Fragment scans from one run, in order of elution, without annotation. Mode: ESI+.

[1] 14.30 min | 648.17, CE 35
254.13(416),
293.79(169),
340.12(129),
357.12(9999),
411.14(835),
467.05(156),
468.03(204),
486.07(9564),
519.04(829),
573.14(312)

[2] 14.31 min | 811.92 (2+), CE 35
666.18(1421),
666.98(866),
680.19(4753),
681.00(2462),
722.76(1169),
736.93(9999),
788.25(994),
1164.58(1056),
1165.48(1468),
1222.49(908)

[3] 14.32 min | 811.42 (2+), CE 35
666.44(1439),
680.09(6733),
680.93(1133),
722.61(2053),
736.51(9999),
737.42(2246),
788.11(1710),
1164.49(1992),
1165.49(1709),
1221.46(1007)

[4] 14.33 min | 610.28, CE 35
195.20(1518),
365.17(1286),
368.12(1131),
397.21(9623),
398.28(2473),
436.12(1434),
448.20(9999),
449.30(2512),
577.22(2286),
578.31(1056)

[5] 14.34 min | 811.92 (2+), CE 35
666.23(2472),
680.20(6235),
680.99(3938),
722.72(1437),
736.79(9999),
737.54(4990),
788.60(2297),
1164.43(1171),
1165.47(2257),
1166.45(1176)

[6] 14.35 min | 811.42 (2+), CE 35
666.07(1974),
680.04(7109),
680.83(1172),
722.62(1926),
736.57(9999),
737.38(1908),
788.09(1311),
1065.37(1078),
1164.47(1882),
1165.45(1761)

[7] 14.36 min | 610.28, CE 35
195.13(1756),
236.18(994),
365.24(1463),
368.18(1166),
397.20(9896),
398.22(2425),
436.14(1344),
448.21(9999),
449.23(2307),
577.20(2445)

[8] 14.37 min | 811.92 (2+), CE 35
666.24(2734),
680.24(7636),
681.06(3249),
722.79(1676),
736.74(9999),
737.48(5580),
788.52(2431),
1164.57(1429),
1165.47(2624),
1222.53(1319)

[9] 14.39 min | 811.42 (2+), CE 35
666.06(2458),
679.73(2412),
680.52(5522),
722.69(1811),
736.63(9999),
737.48(2030),
788.24(1842),
1164.44(1660),
1165.47(1799),
1222.53(1003)

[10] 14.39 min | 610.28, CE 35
195.18(1551),
365.17(1136),
368.13(1443),
397.17(9359),
398.21(3215),
436.13(1111),
448.19(9999),
449.17(2683),
577.22(2253),
578.20(1171)

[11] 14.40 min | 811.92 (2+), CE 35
666.52(1694),
680.24(5952),
681.09(3012),
723.06(2163),
736.47(2185),
737.07(9999),
737.98(1218),
788.54(2199),
1165.49(2324),
1222.53(1218)

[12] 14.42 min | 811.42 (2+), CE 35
666.09(3125),
679.74(4213),
680.41(6284),
722.69(1898),
736.33(6425),
736.99(9999),
788.17(2339),
1164.46(2199),
1165.44(2242),
1221.54(1265)

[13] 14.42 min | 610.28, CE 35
195.13(1670),
236.22(1093),
365.22(1359),
368.14(1150),
397.23(9740),
398.31(2273),
436.21(1324),
448.17(9999),
449.28(2512),
577.19(1963)

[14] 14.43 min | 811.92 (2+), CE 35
666.19(1452),
666.95(1255),
680.40(6537),
723.41(1014),
737.00(9999),
788.27(839),
789.00(906),
1165.46(1474),
1166.45(1233),
1222.45(943)

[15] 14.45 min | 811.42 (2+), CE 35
666.08(1927),
680.07(6191),
680.98(956),
722.60(1653),
736.56(9999),
737.45(1948),
788.12(1460),
1164.49(1992),
1165.47(1311),
1221.49(1034)

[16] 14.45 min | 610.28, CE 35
195.10(1858),
365.19(1416),
368.19(1101),
397.21(9872),
398.22(2580),
436.14(1086),
448.16(9999),
449.29(2235),
577.22(2214),
578.24(1100)

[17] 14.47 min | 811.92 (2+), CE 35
666.16(1416),
680.24(5048),
681.02(1848),
722.81(1254),
736.93(9999),
737.85(902),
788.32(946),
1164.69(937),
1165.51(1525),
1222.44(962)

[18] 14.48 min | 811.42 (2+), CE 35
666.51(1805),
680.02(7221),
680.96(1460),
723.06(1809),
736.57(9999),
737.32(1948),
788.10(1634),
1065.39(1077),
1164.51(1795),
1165.45(1802)

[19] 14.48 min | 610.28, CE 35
195.11(1589),
236.13(964),
365.19(1438),
397.21(9389),
398.26(2693),
436.10(1233),
448.14(9999),
449.15(2676),
577.22(2110),
578.38(939)

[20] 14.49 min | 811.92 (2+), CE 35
666.22(1516),
680.22(4148),
680.98(2549),
722.79(967),
736.95(9999),
737.96(853),
788.56(1588),
1164.49(851),
1165.45(1709),
1222.50(951)

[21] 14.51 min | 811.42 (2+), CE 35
666.08(2335),
680.09(7211),
680.97(1658),
722.68(1747),
736.27(3923),
736.96(9999),
788.16(1803),
1164.40(1960),
1165.41(2333),
1222.53(1144)

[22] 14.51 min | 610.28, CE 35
195.12(1753),
236.18(1068),
365.17(1407),
368.18(1350),
397.23(9701),
398.25(2282),
436.10(1550),
448.17(9999),
449.19(2363),
577.27(2453)

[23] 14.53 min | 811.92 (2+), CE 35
666.23(2402),
680.22(6718),
681.03(2744),
723.00(2159),
736.77(9999),
737.52(3989),
788.29(1295),
1164.56(1234),
1165.50(2386),
1222.45(1219)

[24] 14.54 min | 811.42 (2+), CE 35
666.06(2295),
680.04(7416),
680.93(2062),
723.04(1463),
736.53(9999),
737.40(2202),
788.51(1211),
1164.48(2208),
1165.49(1600),
1221.45(1078)

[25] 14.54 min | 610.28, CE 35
195.21(1670),
236.16(856),
365.19(1388),
368.16(1139),
397.22(9730),
398.21(2323),
436.09(1382),
448.13(9999),
449.24(2348),
577.22(2208)

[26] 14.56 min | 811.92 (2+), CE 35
666.22(2241),
680.20(6908),
680.97(3891),
723.01(2946),
736.75(9999),
737.46(6430),
788.58(2491),
1164.64(1554),
1165.51(2257),
1166.51(1484)

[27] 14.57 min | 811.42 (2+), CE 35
666.10(3794),
680.06(9706),
680.96(2397),
722.61(2457),
736.29(6323),
736.92(9999),
788.10(2368),
1164.37(2531),
1165.43(2363),
1221.47(1588)

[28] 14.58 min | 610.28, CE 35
195.11(1878),
365.26(1401),
368.13(1124),
397.17(9745),
398.20(2549),
436.10(1410),
448.20(9999),
449.19(2452),
577.20(2359),
578.31(950)

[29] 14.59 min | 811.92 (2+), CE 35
666.37(1401),
667.01(1139),
680.23(5170),
681.04(2888),
723.44(1220),
736.95(9999),
789.05(875),
1165.50(1344),
1166.41(889),
1222.48(879)

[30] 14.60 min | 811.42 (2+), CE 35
666.11(2817),
680.15(7021),
681.00(1539),
722.74(2141),
736.23(4082),
736.96(9999),
788.45(1896),
1164.45(1850),
1165.48(1855),
1222.43(1254)

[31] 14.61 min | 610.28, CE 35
195.08(1861),
236.19(944),
365.21(1384),
368.25(1200),
397.19(9311),
398.23(2116),
436.08(1451),
448.18(9999),
449.17(2036),
577.22(2389)

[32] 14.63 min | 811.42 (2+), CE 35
666.04(2230),
679.75(3127),
680.44(4599),
722.67(1924),
736.57(9999),
737.43(1872),
788.14(1439),
1164.47(1858),
1165.45(1618),
1221.50(1018)

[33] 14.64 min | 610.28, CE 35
195.12(1647),
236.19(1147),
365.24(1357),
368.17(1229),
397.20(9403),
398.19(2276),
436.13(1255),
448.19(9999),
449.20(2037),
577.18(2218)

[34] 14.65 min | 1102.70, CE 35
485.25(1265),
486.29(2051),
608.28(1258),
647.24(2153),
648.27(2529),
665.26(6996),
666.34(9999),
892.36(1252),
1044.51(2490),
1084.56(3562)

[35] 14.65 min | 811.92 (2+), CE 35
666.67(2199),
680.27(5786),
681.00(2262),
722.82(1141),
736.97(9999),
737.90(907),
788.94(1045),
1165.46(1835),
1166.47(1015),
1222.45(951)

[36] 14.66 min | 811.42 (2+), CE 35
666.08(2793),
679.74(3601),
680.51(7162),
722.63(2242),
736.26(5629),
736.96(9999),
788.11(2167),
1164.50(2273),
1165.45(2074),
1222.49(1267)

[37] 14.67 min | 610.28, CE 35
195.07(1817),
236.14(1012),
365.20(1363),
368.16(1128),
397.21(9887),
398.23(2173),
436.12(1279),
448.17(9999),
449.16(2313),
577.23(2390)

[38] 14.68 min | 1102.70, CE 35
485.14(1025),
486.09(2092),
608.12(1328),
647.42(1804),
648.24(2276),
665.18(7255),
666.25(9999),
892.42(1023),
1044.55(1891),
1084.41(2983)

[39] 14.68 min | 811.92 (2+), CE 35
666.24(2561),
680.20(6723),
680.88(2663),
723.09(2259),
736.72(9999),
737.45(5053),
788.49(2311),
1164.45(1152),
1165.45(2479),
1222.52(1263)

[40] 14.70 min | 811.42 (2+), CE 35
666.09(3449),
680.05(9999),
680.93(2328),
722.71(2595),
736.31(8061),
737.02(9765),
788.03(2086),
1164.45(2856),
1165.44(2629),
1221.45(1621)

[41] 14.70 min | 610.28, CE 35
195.14(1893),
236.15(923),
365.25(1337),
368.15(1053),
397.21(9447),
398.22(2519),
436.06(1343),
448.16(9999),
449.23(2600),
577.22(2307)

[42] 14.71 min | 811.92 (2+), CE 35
666.54(1488),
680.20(5126),
680.95(2341),
722.90(1686),
736.91(9999),
737.83(1038),
788.29(1187),
793.87(914),
1165.49(2107),
1222.48(1174)

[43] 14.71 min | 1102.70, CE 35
485.31(1662),
486.20(2588),
607.24(1622),
608.29(1130),
647.29(2237),
648.36(2003),
665.28(8061),
666.26(9999),
1044.11(2690),
1084.39(3110)

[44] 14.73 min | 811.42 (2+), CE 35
665.87(1377),
666.54(1233),
679.80(3569),
680.46(4050),
722.66(1927),
736.58(9999),
737.44(1618),
788.52(1185),
1164.47(1817),
1165.47(1526)

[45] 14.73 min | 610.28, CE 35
195.11(1759),
236.20(965),
365.22(1437),
368.19(1171),
397.20(9550),
398.18(2253),
436.12(1360),
448.20(9999),
449.25(2448),
577.18(2370)

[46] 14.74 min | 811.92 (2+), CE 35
666.26(2746),
680.18(5834),
680.95(3894),
723.10(2027),
736.79(9999),
737.47(4726),
788.49(1843),
793.61(1186),
1165.48(2514),
1222.44(1268)

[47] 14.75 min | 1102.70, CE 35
485.25(1379),
486.33(1521),
647.21(1224),
648.39(1733),
665.20(7099),
666.30(9999),
893.37(757),
1043.88(835),
1044.52(1725),
1084.47(3596)

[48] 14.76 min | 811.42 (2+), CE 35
666.46(2297),
679.72(5756),
680.32(5488),
680.96(2141),
722.65(3210),
736.29(8466),
736.96(9999),
788.04(2727),
1164.42(3308),
1165.48(2190)

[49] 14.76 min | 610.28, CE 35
195.10(1865),
236.17(975),
365.15(1139),
368.20(1255),
397.19(9999),
398.20(2566),
436.17(1297),
448.19(9750),
449.18(2531),
577.18(2232)

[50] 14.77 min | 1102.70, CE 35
485.27(1910),
486.26(1759),
607.16(1234),
647.22(2280),
648.18(2330),
665.24(7118),
666.35(9999),
892.38(1227),
1044.35(3640),
1084.38(4282)

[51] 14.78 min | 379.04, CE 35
310.01(5629),
310.97(9999)

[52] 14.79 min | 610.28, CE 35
195.16(1778),
236.14(854),
365.22(1377),
368.13(1106),
397.19(9877),
398.24(2488),
436.13(1330),
448.13(9999),
449.18(2167),
577.22(2340)

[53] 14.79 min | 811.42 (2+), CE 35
666.10(3549),
679.74(5082),
680.45(6181),
722.60(2470),
736.25(7607),
736.98(9999),
787.98(2220),
1065.39(1439),
1164.42(2881),
1165.46(1966)

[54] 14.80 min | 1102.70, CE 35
485.40(1380),
486.25(1614),
607.24(1592),
632.41(994),
647.23(2174),
648.33(2983),
665.22(6347),
666.27(9999),
1044.46(2766),
1084.58(3728)

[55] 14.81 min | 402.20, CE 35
222.83(2571),
240.24(2392),
252.49(2971),
253.16(9999),
258.49(2455),
295.11(3032),
365.87(1675),
384.78(5414),
390.98(1197),
392.75(1608)

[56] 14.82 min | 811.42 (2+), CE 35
666.05(2888),
679.77(3933),
680.43(7460),
722.64(2159),
736.31(4834),
736.94(9999),
788.27(1720),
1164.41(1665),
1165.45(2312),
1222.49(1597)

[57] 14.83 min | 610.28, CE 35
195.07(1655),
365.23(1265),
368.18(1139),
397.22(9872),
398.32(2317),
436.17(1216),
448.17(9999),
449.28(2561),
577.27(2641),
578.27(981)

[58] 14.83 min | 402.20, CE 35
156.34(1075),
222.64(2776),
240.22(3156),
252.38(1594),
253.07(9999),
258.46(1470),
295.06(1839),
312.27(2001),
344.37(1091),
384.41(6279)

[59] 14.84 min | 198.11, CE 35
181.05(9999)

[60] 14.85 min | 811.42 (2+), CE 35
666.10(2414),
680.09(6498),
680.91(1824),
722.64(1826),
736.60(9999),
737.42(2871),
788.52(1598),
1164.52(1787),
1165.46(1776),
1221.42(921)

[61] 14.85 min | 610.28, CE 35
195.11(1899),
236.16(935),
365.24(1217),
368.12(1171),
397.23(9794),
398.23(2549),
436.13(1326),
448.20(9999),
449.30(2496),
577.24(2085)

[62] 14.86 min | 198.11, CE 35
181.06(9999)

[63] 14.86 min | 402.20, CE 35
221.07(2729),
223.02(3625),
252.48(3606),
253.09(9999),
258.85(3308),
295.05(3205),
304.70(3042),
313.30(2680),
375.18(2949),
384.20(7431)

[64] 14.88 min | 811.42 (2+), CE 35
666.12(2005),
680.07(6254),
680.93(1266),
722.66(1697),
736.58(9999),
737.56(1379),
788.10(1559),
793.07(1053),
1164.50(1481),
1165.49(1411)

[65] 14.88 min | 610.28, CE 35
195.12(1767),
236.22(855),
365.22(1332),
368.20(929),
397.25(9530),
398.22(2162),
436.11(1184),
448.19(9999),
449.21(2292),
577.21(2252)

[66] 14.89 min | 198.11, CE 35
181.09(9999)

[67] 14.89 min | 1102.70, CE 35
485.21(1374),
486.16(1479),
607.24(1261),
608.25(737),
647.37(1931),
648.32(2009),
665.25(8715),
666.28(9999),
1044.21(3022),
1084.66(2348)

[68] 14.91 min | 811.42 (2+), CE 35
666.10(2180),
680.05(6542),
681.02(1200),
723.06(1247),
736.56(9999),
737.41(1405),
788.47(1085),
1164.37(1835),
1165.41(1526),
1221.40(1043)

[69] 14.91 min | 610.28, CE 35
195.12(1717),
236.10(987),
365.24(1384),
368.17(1063),
397.22(9545),
398.33(2145),
436.03(1382),
448.20(9999),
449.22(2221),
577.21(2307)

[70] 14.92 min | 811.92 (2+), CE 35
666.25(1938),
680.23(5244),
681.01(2145),
722.74(1073),
723.46(1105),
736.94(9999),
737.97(1089),
788.32(1315),
1165.47(1887),
1222.46(1129)

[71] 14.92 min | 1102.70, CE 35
486.28(2800),
487.19(771),
607.47(995),
647.12(1411),
648.29(2339),
665.14(5947),
666.16(9999),
892.40(1328),
1044.31(2766),
1084.55(2734)

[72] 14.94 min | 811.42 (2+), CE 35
666.06(2344),
680.01(6415),
680.91(1437),
722.62(1835),
736.56(9999),
737.44(1588),
788.12(1582),
1164.48(2054),
1165.46(1198),
1221.46(961)

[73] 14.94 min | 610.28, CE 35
195.12(1872),
365.17(1578),
368.08(1110),
397.20(9687),
398.24(2946),
436.17(1084),
448.14(9999),
449.18(2383),
577.20(2464),
578.22(930)

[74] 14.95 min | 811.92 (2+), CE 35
666.17(2010),
666.96(1389),
679.89(2268),
680.53(6811),
722.74(1326),
736.74(9999),
737.45(5131),
1165.46(2536),
1166.48(1312),
1222.50(1457)

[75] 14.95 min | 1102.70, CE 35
485.23(1127),
486.24(2068),
608.33(1330),
647.26(1824),
648.36(2095),
665.17(7060),
666.22(9999),
746.29(745),
1044.32(3005),
1084.63(3686)

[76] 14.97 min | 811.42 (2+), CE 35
666.51(1959),
680.07(9208),
680.95(1594),
723.01(1866),
736.22(6425),
736.99(9999),
788.13(1941),
1164.45(2412),
1165.47(2060),
1221.48(1555)

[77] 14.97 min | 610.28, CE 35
195.16(1808),
365.22(1601),
368.17(1032),
397.23(9936),
398.23(2312),
436.06(1249),
448.13(9999),
449.23(2104),
577.23(2549),
578.28(873)

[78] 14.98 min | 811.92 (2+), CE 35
666.14(2296),
680.21(6562),
680.82(2939),
722.81(1394),
736.77(9999),
737.41(5815),
788.31(1830),
793.68(1295),
1165.50(2861),
1222.45(1376)

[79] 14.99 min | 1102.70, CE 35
485.22(1271),
486.25(2768),
487.19(898),
505.26(885),
647.31(1964),
648.21(2541),
665.27(7553),
666.33(9999),
1044.45(2888),
1084.56(4592)

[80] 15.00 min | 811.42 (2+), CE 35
666.09(3174),
679.79(5082),
680.47(5820),
722.63(2491),
736.26(6747),
736.99(9999),
788.06(2297),
1164.45(2939),
1165.48(2291),
1221.50(1405)

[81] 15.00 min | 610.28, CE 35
195.12(1573),
236.25(934),
365.16(1424),
368.12(1045),
397.20(9696),
398.24(2267),
436.09(1357),
448.13(9999),
449.23(2162),
577.24(2174)

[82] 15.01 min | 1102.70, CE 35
485.19(1282),
486.17(1474),
607.48(1236),
608.28(1147),
647.24(1365),
648.26(2964),
665.26(6703),
666.32(9999),
1044.40(3100),
1084.55(3147)

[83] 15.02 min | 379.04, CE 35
309.96(4101),
310.94(9999)

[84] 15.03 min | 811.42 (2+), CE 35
665.79(1131),
666.46(1658),
680.03(7021),
722.58(1800),
736.55(9999),
737.38(2329),
788.04(1808),
1164.42(1964),
1165.46(1691),
1221.50(1135)

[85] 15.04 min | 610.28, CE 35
195.12(1716),
365.24(1279),
368.25(980),
397.22(9413),
398.22(2524),
436.07(1169),
448.19(9999),
449.20(2175),
577.20(2239),
578.28(877)

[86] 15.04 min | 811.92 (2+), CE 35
666.40(3442),
680.20(6948),
680.95(3764),
723.19(2265),
736.73(9999),
737.45(5942),
788.32(1286),
789.06(1312),
1165.49(2527),
1222.46(1476)

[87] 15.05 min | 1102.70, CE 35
485.26(1477),
486.21(1836),
607.22(1154),
608.23(1014),
647.23(2885),
648.26(3117),
665.21(7035),
666.31(9999),
1044.29(3051),
1084.62(3757)

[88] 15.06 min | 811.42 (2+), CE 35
666.06(1848),
680.05(6440),
680.95(1632),
722.68(2170),
736.62(9999),
737.36(1681),
788.43(1274),
1164.56(1843),
1165.47(1445),
1222.49(969)

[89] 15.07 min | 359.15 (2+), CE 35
123.09(174),
147.13(195),
165.04(1443),
246.66(230),
336.27(9999),
350.57(190),
492.21(761),
493.20(120),
536.15(2712),
537.19(413)

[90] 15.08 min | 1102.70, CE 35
485.32(1330),
486.23(2125),
608.42(1197),
647.25(2171),
648.35(2658),
665.16(6865),
666.28(9999),
892.29(1052),
1044.35(3291),
1084.53(3557)

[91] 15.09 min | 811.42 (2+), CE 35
666.17(2237),
680.13(7104),
680.94(1484),
722.72(1628),
736.59(9999),
737.42(2983),
788.44(1424),
1164.40(1327),
1165.41(1725),
1222.56(1079)

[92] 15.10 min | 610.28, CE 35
195.10(1799),
365.24(1396),
368.19(1153),
397.23(9843),
398.26(2375),
436.12(1445),
448.13(9999),
449.16(2433),
577.20(2270),
578.21(923)

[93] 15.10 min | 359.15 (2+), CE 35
123.17(138),
147.19(221),
165.06(1356),
246.69(216),
336.32(9999),
350.64(192),
492.23(695),
493.28(151),
536.18(2654),
537.12(413)

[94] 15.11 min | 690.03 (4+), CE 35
656.79(1261),
671.10(4047),
745.07(975),
783.06(1926),
817.28(1998),
817.93(1005),
837.46(9999),
856.46(4719),
875.44(5732),
899.00(1700)

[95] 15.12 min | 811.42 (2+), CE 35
666.48(2052),
679.71(2727),
680.46(5673),
722.68(2207),
736.28(4311),
736.97(9999),
788.12(1903),
793.45(1484),
1164.51(1586),
1165.47(1907)

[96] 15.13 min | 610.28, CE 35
195.09(1721),
365.22(1387),
368.19(1233),
397.20(9408),
398.27(2263),
436.11(1467),
448.13(9999),
449.24(2253),
577.26(2389),
578.35(809)

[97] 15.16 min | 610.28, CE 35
195.09(1971),
365.16(1328),
368.22(1095),
397.19(9911),
398.25(2418),
436.12(1127),
448.16(9999),
449.14(2500),
577.24(2412),
578.24(919)

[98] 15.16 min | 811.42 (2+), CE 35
666.06(3032),
679.69(4377),
680.31(4533),
680.96(1677),
722.63(2084),
736.24(6264),
736.97(9999),
788.03(2257),
1164.44(2481),
1165.41(1689)

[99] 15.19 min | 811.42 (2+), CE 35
666.07(2203),
679.81(3984),
680.49(4101),
722.63(1791),
736.58(9999),
737.41(1523),
1065.44(1046),
1164.42(2136),
1165.46(1481),
1221.46(1003)

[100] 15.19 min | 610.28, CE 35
195.11(1714),
236.16(934),
365.25(1433),
368.10(1249),
397.19(9999),
398.22(2179),
436.17(1071),
448.20(9672),
449.29(2353),
577.19(2383)

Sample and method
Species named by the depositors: Spinacia oleracea
MS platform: LTQ-FT (Thermo Fisher Scientific)
Sample: cultivar: Nihon; treatment: UV cut film; tissue: leaf; organism: Spinacia oleracea
Accession: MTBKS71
